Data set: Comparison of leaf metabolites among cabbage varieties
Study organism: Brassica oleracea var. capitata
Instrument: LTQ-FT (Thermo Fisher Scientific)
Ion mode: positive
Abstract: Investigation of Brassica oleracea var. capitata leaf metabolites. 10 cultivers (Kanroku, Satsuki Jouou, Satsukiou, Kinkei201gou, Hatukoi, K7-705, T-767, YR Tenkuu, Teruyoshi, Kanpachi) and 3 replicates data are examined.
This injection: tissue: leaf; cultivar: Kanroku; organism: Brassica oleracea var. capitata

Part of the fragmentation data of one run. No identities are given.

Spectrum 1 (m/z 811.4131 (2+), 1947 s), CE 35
666.138[11]
680.151[46]
680.933[11]
722.749[13]
736.639[100]
737.489[22]
788.554[16]
793.927[7]
1164.594[15]
1165.558[12]

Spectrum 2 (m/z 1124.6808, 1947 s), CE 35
994.559[7]
995.641[7]
1037.634[3]
1038.672[4]
1065.698[100]
1066.645[99]
1095.587[3]
1096.601[3]
1105.695[22]
1106.677[24]

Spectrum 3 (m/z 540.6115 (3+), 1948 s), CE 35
310.066[35]
363.370[45]
442.441[38]
461.784[49]
468.645[58]
471.903[58]
494.118[68]
505.063[38]
522.460[100]
531.612[50]

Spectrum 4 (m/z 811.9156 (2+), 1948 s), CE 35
666.552[16]
680.462[69]
722.754[10]
723.490[10]
736.810[100]
737.523[64]
788.321[15]
789.067[15]
1165.539[21]
1166.546[9]

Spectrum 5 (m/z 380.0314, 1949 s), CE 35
311.902[100]

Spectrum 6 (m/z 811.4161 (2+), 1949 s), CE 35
666.135[20]
680.100[81]
722.646[23]
736.378[94]
737.045[100]
788.176[30]
793.497[12]
1164.518[25]
1165.539[20]
1221.627[12]

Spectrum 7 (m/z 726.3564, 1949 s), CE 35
453.376[11]
596.682[14]
608.151[25]
609.457[36]
613.265[100]
614.524[21]
627.454[35]
628.496[19]
679.833[19]
707.976[36]

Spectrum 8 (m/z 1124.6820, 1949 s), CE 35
994.630[8]
995.705[6]
1037.684[4]
1038.740[4]
1065.681[99]
1066.650[100]
1095.669[4]
1096.695[3]
1105.666[25]
1106.663[24]

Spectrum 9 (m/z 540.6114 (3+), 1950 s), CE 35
270.451[25]
404.860[64]
462.324[25]
475.541[27]
497.445[23]
504.391[23]
510.009[45]
519.395[27]
522.211[100]
523.268[31]

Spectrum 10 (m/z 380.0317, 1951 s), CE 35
311.991[100]

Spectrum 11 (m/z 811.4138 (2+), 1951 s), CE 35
666.119[12]
680.138[53]
723.132[12]
736.634[100]
737.509[27]
787.958[9]
788.637[16]
793.817[10]
1164.529[13]
1165.538[14]

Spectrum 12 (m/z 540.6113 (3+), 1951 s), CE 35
171.047[15]
327.436[67]
379.271[46]
423.972[17]
443.476[24]
491.113[100]
522.487[44]
627.568[19]
736.465[16]
1065.723[45]
